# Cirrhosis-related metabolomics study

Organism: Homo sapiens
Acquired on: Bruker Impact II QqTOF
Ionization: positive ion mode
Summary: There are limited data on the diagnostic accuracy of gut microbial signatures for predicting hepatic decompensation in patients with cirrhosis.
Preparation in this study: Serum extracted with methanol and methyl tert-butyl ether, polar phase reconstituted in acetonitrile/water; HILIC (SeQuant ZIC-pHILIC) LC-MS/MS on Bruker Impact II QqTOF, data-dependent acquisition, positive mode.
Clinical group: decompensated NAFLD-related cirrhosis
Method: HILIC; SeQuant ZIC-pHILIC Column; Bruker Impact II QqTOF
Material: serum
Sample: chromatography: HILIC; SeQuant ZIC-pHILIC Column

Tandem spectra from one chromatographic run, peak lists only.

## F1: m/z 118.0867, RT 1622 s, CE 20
# >10%
118.087

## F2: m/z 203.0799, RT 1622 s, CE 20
# >10%
101.009 119.019

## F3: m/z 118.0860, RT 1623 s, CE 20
# >10%
118.086

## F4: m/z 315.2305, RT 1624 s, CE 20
# >10%
315.231

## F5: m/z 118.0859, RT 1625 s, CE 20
# >10%
118.086

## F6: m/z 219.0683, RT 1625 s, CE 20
# >10%
98.976 116.986

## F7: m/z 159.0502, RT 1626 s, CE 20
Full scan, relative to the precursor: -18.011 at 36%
# >10%
98.975

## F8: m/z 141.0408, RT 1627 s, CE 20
# >10%
83.021

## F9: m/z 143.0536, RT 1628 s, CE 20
# >10%
83.021

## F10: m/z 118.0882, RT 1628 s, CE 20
# >10%
118.086

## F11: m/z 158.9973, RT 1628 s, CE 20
# >10%
98.975

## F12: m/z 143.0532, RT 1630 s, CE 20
# >10%
83.022

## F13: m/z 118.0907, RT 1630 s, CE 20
# >10%
118.087

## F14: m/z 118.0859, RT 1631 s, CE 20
# >10%
118.087

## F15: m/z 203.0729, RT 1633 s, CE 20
# >10%
101.007 119.019

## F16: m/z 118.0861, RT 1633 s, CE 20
# >10%
118.086

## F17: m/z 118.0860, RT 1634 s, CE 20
# >10%
118.086

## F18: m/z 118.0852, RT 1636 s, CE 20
# >10%
118.087

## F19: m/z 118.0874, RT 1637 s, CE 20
# >10%
118.086

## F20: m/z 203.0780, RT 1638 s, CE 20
# >10%
101.008 119.018 137.029

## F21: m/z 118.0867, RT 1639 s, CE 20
# >10%
118.085

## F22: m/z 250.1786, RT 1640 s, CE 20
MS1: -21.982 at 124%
# >10%
250.177

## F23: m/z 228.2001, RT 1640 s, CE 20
# >10%
67.054 81.070 83.085 95.086 109.103 175.147

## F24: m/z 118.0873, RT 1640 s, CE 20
# >10%
118.086

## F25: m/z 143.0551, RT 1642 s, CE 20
# >10%
83.021

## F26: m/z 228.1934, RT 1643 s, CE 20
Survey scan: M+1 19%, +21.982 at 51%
# >10%
67.054 69.070 81.070 83.086 95.086 97.102 109.101 175.147

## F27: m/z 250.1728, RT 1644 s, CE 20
# >10%
250.178

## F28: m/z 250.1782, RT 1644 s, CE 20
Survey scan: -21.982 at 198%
# >10%
250.178

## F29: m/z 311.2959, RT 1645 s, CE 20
# >10%
91.054

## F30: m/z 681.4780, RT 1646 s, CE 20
# >10%
663.457 664.457

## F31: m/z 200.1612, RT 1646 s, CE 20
# >10%
101.008 119.019

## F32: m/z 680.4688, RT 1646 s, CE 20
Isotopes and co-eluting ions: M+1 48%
# >10%
607.380 663.453 664.460

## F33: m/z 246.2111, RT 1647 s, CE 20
# >10%
246.205

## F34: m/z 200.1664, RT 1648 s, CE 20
# >10%
69.070 81.070 95.085 119.019

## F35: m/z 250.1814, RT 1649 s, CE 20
# >10%
250.180

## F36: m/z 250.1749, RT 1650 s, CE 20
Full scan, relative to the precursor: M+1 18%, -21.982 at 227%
# >10%
149.022 250.176

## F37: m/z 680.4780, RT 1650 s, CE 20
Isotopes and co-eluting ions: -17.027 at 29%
# >10%
607.394 663.456 664.458

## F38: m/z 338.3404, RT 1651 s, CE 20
# >10%
338.341

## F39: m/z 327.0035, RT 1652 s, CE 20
# >10%
91.054 98.984 311.291

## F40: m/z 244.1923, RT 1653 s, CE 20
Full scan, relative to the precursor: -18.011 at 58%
# >10%
226.181

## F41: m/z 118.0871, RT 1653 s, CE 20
# >10%
118.086

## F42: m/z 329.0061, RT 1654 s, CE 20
# >10%
91.054 98.984 149.025

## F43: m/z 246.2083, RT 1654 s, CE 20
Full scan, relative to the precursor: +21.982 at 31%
# >10%
81.070 246.207

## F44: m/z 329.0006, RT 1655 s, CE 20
# >10%
91.054 98.984 149.022

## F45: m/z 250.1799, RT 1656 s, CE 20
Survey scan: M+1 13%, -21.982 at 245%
# >10%
149.024 250.178

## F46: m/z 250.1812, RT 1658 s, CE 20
# >10%
250.176

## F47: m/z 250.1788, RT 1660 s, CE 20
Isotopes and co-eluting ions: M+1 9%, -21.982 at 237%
# >10%
250.176

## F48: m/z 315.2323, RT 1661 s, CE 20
# >10%
91.055 315.231

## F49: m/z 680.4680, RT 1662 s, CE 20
# >10%
663.456 664.461

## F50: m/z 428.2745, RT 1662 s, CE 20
# >10%
155.010 313.272 393.238

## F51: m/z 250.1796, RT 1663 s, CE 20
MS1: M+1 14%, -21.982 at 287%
# >10%
149.022 250.178

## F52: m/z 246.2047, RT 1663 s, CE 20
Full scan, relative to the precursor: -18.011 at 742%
# >10%
246.206

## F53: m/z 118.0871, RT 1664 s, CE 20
# >10%
118.087

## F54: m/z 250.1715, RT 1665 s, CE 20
# >10%
250.177

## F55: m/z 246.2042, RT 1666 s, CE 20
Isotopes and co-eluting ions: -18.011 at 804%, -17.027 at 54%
# >10%
246.207

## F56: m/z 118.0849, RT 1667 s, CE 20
# >10%
118.087

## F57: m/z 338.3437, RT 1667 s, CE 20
# >10%
338.341

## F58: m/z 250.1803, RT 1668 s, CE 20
# >10%
149.023 250.177

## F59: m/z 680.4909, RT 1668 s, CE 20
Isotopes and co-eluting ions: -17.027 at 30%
# >10%
663.455 664.462

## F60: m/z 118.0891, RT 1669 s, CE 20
# >10%
118.087

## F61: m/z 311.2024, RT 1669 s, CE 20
# >10%
91.054

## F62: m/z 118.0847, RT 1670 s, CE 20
# >10%
118.087

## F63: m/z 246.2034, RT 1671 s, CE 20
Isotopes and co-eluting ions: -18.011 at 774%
# >10%
246.206

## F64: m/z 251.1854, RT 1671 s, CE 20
# >10%
250.177

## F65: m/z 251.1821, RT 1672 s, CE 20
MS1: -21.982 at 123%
# >10%
250.178

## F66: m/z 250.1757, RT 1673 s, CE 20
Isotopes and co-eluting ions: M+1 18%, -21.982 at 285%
# >10%
250.179

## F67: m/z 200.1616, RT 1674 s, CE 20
# >10%
69.069 81.069 95.085

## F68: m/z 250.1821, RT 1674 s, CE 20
# >10%
250.178

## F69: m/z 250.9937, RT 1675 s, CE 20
# >10%
149.022

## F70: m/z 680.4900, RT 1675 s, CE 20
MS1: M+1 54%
# >10%
607.387 663.457 664.458

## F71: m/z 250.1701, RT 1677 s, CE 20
# >10%
250.176

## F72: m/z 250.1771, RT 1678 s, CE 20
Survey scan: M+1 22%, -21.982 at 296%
# >10%
250.177

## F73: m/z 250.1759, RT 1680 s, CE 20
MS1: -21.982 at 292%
# >10%
250.177

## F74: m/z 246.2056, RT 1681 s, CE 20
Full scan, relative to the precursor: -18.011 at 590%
# >10%
246.206
